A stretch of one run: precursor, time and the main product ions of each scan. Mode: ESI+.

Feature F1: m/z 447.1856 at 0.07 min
[
(83.0505 129)
(99.0454 50)
(103.0401 74)
(111.0442 270)
(125.0243 53)
(127.0770 40)
(129.0557 62)
(155.0703 999)
(169.0519 132)
(173.0813 388)
(174.0879 41)
(215.0913 252)
(217.1069 218)
(231.0898 136)
(275.1151 47)
(447.1862 322)
]

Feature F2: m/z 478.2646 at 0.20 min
[
(111.0452 58)
(155.0702 755)
(156.0752 48)
(173.0835 158)
(217.1108 109)
(389.1879 114)
(433.2068 999)
(434.2097 276)
(478.2646 527)
]

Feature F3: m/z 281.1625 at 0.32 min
[
(114.0916 501)
(158.1175 143)
(219.0766 44)
(245.1858 999)
(246.1891 140)
]

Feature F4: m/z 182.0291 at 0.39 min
[
(90.9482 52)
(113.9639 730)
(116.9664 155)
(130.9819 204)
(131.9742 379)
(141.9585 117)
(144.9974 153)
(156.9975 75)
(159.0130 999)
(159.9691 174)
(160.0135 103)
(161.0091 42)
]

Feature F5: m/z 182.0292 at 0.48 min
[
(90.9482 57)
(113.9639 988)
(116.9664 162)
(130.9819 184)
(131.9742 510)
(141.9586 166)
(144.9975 144)
(155.9747 49)
(156.9975 79)
(159.0131 999)
(159.9691 236)
(160.0136 109)
(161.0093 42)
]

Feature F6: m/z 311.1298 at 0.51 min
[
(87.0454 40)
(103.0767 20)
(205.0397 434)
(206.0459 25)
(207.0377 159)
(311.1290 999)
]

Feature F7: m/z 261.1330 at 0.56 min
[
(83.0506 146)
(111.0444 172)
(113.0611 53)
(114.0917 643)
(127.0756 94)
(129.0547 103)
(132.1036 120)
(149.0234 91)
(155.0703 999)
(156.0759 105)
(158.1177 259)
(173.0810 303)
(217.1077 89)
(261.1329 425)
]

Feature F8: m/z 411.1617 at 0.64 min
[
(217.0695 377)
(218.0765 23)
(411.1624 999)
]

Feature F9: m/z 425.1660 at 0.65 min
[
(214.0620 49)
(217.0696 338)
(218.0766 46)
(231.0639 59)
(231.0852 999)
(232.0879 113)
]

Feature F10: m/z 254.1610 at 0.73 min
[
(149.0710 102)
(192.0768 999)
(193.0806 123)
(209.1033 545)
(210.1067 73)
]

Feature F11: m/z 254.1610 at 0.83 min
[
(149.0709 76)
(192.0767 999)
(193.0805 116)
(209.1033 563)
(210.1066 73)
]

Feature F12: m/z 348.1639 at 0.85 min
[
(114.0929 145)
(140.0682 999)
(141.0735 73)
(155.0717 47)
]

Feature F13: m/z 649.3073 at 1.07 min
[
(83.0502 65)
(94.0800 48)
(97.9842 52)
(98.1162 56)
(111.0451 69)
(112.0182 51)
(127.0763 57)
(138.9344 46)
(151.0019 49)
(155.0702 999)
(156.0750 61)
(173.0833 224)
(190.0565 50)
(217.0908 90)
(217.1103 344)
(240.9203 46)
(349.2995 53)
(649.3126 163)
]

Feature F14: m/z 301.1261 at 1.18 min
[
(89.0611 31)
(100.0770 14)
(102.0924 18)
(133.0876 20)
(149.0708 105)
(150.0759 17)
(151.0882 15)
(155.0719 23)
(214.0592 150)
(301.1259 999)
]

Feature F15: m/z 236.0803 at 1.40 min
[
(88.0770 79)
(111.0454 84)
(155.0701 405)
(163.0276 161)
(169.9325 151)
(173.0815 103)
(181.0644 77)
(183.9121 220)
(193.0087 88)
(193.0972 117)
(201.9227 204)
(203.9383 202)
(213.9225 999)
(214.0849 127)
(214.9262 70)
(219.9330 109)
(231.9334 176)
(236.0802 528)
]

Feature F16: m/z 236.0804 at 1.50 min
[
(111.0448 109)
(155.0702 496)
(163.0301 229)
(169.9328 165)
(173.0811 152)
(178.0611 162)
(183.9146 200)
(193.0059 215)
(193.0998 93)
(201.9229 288)
(203.9380 205)
(209.0037 103)
(213.9225 999)
(214.0890 184)
(219.9331 112)
(221.0703 84)
(231.9330 203)
(236.0804 523)
]

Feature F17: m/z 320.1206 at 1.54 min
[
(87.0454 746)
(129.0535 499)
(155.0719 515)
(155.9908 356)
(214.0607 666)
(232.0710 999)
(282.8757 360)
(303.0954 522)
]

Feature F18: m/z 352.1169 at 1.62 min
[
(76.0670 37)
(83.8883 45)
(102.0819 35)
(111.0446 46)
(155.0715 123)
(217.1098 66)
(244.0727 41)
(247.1833 44)
(335.0257 52)
(352.1158 999)
]

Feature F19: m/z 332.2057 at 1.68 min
[
(100.0769 919)
(111.0455 689)
(116.1082 549)
(123.0930 785)
(155.0719 999)
(173.0824 911)
(189.1505 486)
]

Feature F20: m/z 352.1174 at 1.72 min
[
(82.0501 45)
(88.0768 81)
(88.9216 51)
(88.9308 62)
(89.0609 59)
(103.0403 54)
(111.0449 65)
(155.0719 125)
(220.8279 60)
(352.1162 999)
]

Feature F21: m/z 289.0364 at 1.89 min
[
(83.0505 53)
(111.0444 160)
(114.0916 434)
(115.0965 55)
(116.9636 177)
(129.0563 108)
(134.9739 161)
(155.0723 86)
(158.1175 890)
(159.1236 81)
(160.9893 80)
(173.0837 73)
(173.9997 65)
(176.9869 81)
(179.0000 999)
(180.0050 67)
(271.0261 289)
(289.0363 672)
]

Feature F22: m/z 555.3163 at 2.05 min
[
(145.0736 145)
(189.0634 62)
(289.1219 46)
(289.1522 999)
(290.1555 157)
]

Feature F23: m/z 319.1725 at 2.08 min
[
(319.1724 999)
]

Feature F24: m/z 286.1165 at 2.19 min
[
(90.9781 69)
(100.0770 57)
(114.0929 236)
(140.0724 67)
(158.1176 496)
(214.0585 999)
(215.0623 115)
(226.8966 56)
(263.9091 56)
(270.1268 46)
(272.1441 85)
]

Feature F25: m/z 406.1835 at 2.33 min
[
(155.0702 153)
(163.0280 122)
(173.0831 61)
(181.0403 28)
(217.1092 24)
(251.0800 397)
(273.0642 114)
(284.1042 24)
(317.0938 25)
(319.0820 28)
(319.1163 512)
(320.1190 100)
(361.1172 213)
(389.1806 176)
(390.1904 25)
(406.1841 999)
]

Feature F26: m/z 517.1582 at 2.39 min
[
(301.0592 999)
(302.0625 143)
(319.0697 341)
(320.0733 49)
]

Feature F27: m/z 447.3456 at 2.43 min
[
(89.0603 170)
(103.0758 185)
(123.0935 49)
(133.0860 101)
(147.1034 64)
(149.0728 68)
(151.0883 62)
(155.0701 83)
(301.0592 999)
(302.0630 99)
(319.0699 337)
]

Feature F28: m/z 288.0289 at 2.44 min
[
(102.0917 110)
(114.0916 161)
(123.1169 137)
(143.0940 70)
(145.0515 74)
(145.0737 131)
(158.1176 343)
(159.0671 113)
(163.0278 105)
(173.9974 198)
(179.0001 72)
(181.0621 999)
(187.9768 87)
(188.0157 75)
(202.1073 171)
(203.0004 74)
(258.0227 70)
(288.0287 492)
]

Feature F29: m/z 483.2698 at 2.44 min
[
(83.0861 203)
(149.0710 130)
(167.0815 999)
(168.0850 102)
(249.1596 122)
]

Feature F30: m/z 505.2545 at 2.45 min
[
(239.0888 999)
(240.0922 127)
(289.1519 223)
(290.1556 43)
(291.0305 56)
(309.0410 121)
]

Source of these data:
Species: Homo sapiens
Instrument: Q Exactive
Study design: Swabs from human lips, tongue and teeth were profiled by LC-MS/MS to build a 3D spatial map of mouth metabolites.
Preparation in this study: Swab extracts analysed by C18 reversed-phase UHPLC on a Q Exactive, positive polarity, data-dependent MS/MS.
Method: C18 RP-UHPLC, Q Exactive, positive mode
Material: mouth swab
Study: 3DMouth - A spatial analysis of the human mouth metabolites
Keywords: Human, Swab, Mouth, Teeth
Accession: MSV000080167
